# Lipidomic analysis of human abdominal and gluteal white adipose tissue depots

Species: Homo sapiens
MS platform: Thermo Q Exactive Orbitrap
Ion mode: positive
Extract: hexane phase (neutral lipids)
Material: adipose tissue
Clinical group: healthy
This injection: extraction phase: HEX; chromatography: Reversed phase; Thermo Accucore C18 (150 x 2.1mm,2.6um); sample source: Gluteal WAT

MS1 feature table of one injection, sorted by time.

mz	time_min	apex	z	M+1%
404.840	1.48	4.2e4	-	-
297.898	1.48	3.6e4	-	-
360.275	1.48	3.6e4	-	-
505.393	1.48	3.6e4	-	-
337.201	1.53	4.0e5	-	-
339.217	1.53	3.2e5	-	-
278.894	1.53	2.0e5	-	-
284.908	1.53	8.8e4	-	-
282.906	1.53	8.2e4	-	-
311.869	1.53	8.0e4	-	-
431.859	1.53	6.3e4	-	-
476.840	1.53	5.5e4	-	-
722.594	1.53	4.7e4	-	-
460.328	1.53	4.7e4	-	-
765.645	1.53	4.6e4	-	-
270.862	1.53	4.1e4	-	-
838.750	1.53	3.8e4	-	-
404.265	1.53	3.8e4	-	-
293.175	1.57	1.1e6	1	16
312.254	1.57	7.5e5	-	-
338.233	1.57	3.8e5	-	-
289.178	1.57	2.4e5	-	-
385.813	1.57	5.9e4	-	-
319.880	1.57	5.6e4	-	-
656.583	1.57	5.0e4	-	-
340.285	1.57	4.4e4	-	-
420.825	1.57	4.0e4	-	-
335.126	1.62	1.3e6	-	-
351.100	1.62	6.7e5	-	-
329.233	1.62	1.2e5	-	-
418.881	1.62	9.3e4	-	-
346.259	1.62	8.5e4	-	-
312.226	1.62	4.9e4	-	-
302.306	1.66	3.8e5	-	-
350.893	1.66	1.5e5	-	-
340.864	1.66	5.3e4	-	-
343.249	1.66	4.5e4	-	-
269.248	1.71	2.5e5	-	-
323.932	1.71	4.2e4	-	-
279.094	1.71	3.7e4	-	-
